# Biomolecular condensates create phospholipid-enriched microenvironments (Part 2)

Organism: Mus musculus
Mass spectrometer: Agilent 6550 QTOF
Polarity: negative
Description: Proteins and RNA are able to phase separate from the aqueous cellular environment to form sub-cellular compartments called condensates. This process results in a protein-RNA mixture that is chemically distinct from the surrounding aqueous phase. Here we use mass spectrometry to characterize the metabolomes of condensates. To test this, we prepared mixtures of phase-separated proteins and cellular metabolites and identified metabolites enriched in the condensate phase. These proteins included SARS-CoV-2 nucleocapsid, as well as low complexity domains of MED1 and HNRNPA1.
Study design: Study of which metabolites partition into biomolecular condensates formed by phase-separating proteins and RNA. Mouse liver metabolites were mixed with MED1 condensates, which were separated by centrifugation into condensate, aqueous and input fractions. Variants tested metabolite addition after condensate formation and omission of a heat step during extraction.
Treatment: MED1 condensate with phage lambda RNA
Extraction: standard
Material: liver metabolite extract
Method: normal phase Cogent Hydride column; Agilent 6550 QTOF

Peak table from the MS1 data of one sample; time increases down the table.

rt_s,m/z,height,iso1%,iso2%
119,631.348,1.3e4,-,-
119,521.013,1.3e4,-,-
119,218.965,1.3e4,-,-
119,115.004,1.3e4,-,-
119,484.012,1.3e4,-,-
119,370.008,1.2e4,-,-
119,755.023,1.1e4,-,-
119,801.025,1.1e4,-,-
119,709.025,1.1e4,-,-
119,787.025,1.1e4,-,-
120,1177.639,2.1e4,72,-
120,326.024,1.7e4,-,-
120,379.004,1.6e4,-,-
120,200.990,1.5e4,-,-
120,211.932,1.4e4,-,-
120,547.014,1.4e4,-,-
120,557.017,1.3e4,-,-
120,859.530,1.3e4,-,-
120,577.016,1.3e4,-,-
120,711.023,1.2e4,-,-
120,743.025,1.2e4,-,-
120,707.023,1.2e4,-,-
120,723.023,1.2e4,-,-
120,769.023,1.1e4,-,-
120,676.031,1.1e4,-,-
120,884.537,1.1e4,-,-
120,757.026,1.0e4,-,-
120,554.019,1.0e4,-,-
121,660.038,1.9e4,-,-
121,455.009,1.8e4,-,-
121,556.276,1.7e4,-,-
121,365.007,1.5e4,-,-
121,639.021,1.3e4,-,-
121,206.999,1.3e4,-,-
121,314.015,1.2e4,-,-
121,500.015,1.1e4,-,-
122,847.362,2.1e4,-,-
122,272.883,1.7e4,-,-
122,337.004,1.6e4,-,-
122,645.086,1.5e4,-,-
122,217.025,1.4e4,-,-
122,415.006,1.4e4,-,-
122,525.018,1.4e4,-,-
122,497.015,1.4e4,-,-
122,571.017,1.4e4,-,-
122,364.008,1.3e4,-,-
122,739.024,1.2e4,-,-
122,647.021,1.2e4,-,-
122,434.013,1.2e4,-,-
122,725.021,1.2e4,-,-
122,268.010,1.1e4,-,-
122,428.014,1.1e4,-,-
123,363.003,1.9e4,-,-
123,533.015,1.5e4,-,-
123,220.027,1.5e4,-,-
123,329.154,1.4e4,-,-
123,333.003,1.4e4,-,-
123,236.003,1.3e4,-,-
123,300.018,1.2e4,-,-
123,658.043,1.2e4,-,-
123,472.023,1.1e4,-,-
123,418.015,1.1e4,-,-
123,378.012,1.1e4,-,-
124,607.132,2.8e4,-,-
124,334.015,1.5e4,-,-
124,407.012,1.4e4,-,-
124,559.012,1.3e4,-,-
124,100.961,1.3e4,-,-
124,530.019,1.1e4,-,-
125,280.992,1.9e4,-,-
125,453.003,1.7e4,-,-
125,355.004,1.6e4,-,-
125,197.018,1.3e4,-,-
125,633.021,1.3e4,-,-
125,466.015,1.3e4,-,-
125,524.018,1.2e4,-,-
125,759.029,1.0e4,-,-
126,244.989,4.0e4,-,-
126,146.989,2.1e4,-,-
126,447.016,1.5e4,-,-
126,457.011,1.4e4,-,-
126,332.015,1.3e4,-,-
127,309.039,3.9e4,-,-
127,361.997,3.1e4,-,-
127,187.999,1.8e4,-,-
127,501.013,1.4e4,-,-
127,597.017,1.4e4,-,-
127,727.026,1.2e4,-,-
127,187.000,1.2e4,-,-
128,317.024,2.1e4,-,-
128,215.012,1.9e4,-,-
128,265.148,1.7e4,-,-
128,483.013,1.5e4,-,-
128,655.018,1.3e4,-,-
128,226.009,1.3e4,-,-
128,539.016,1.3e4,-,-
128,159.030,1.2e4,-,-
128,297.099,1.2e4,-,-
128,498.018,1.2e4,-,-
128,659.045,1.2e4,-,-
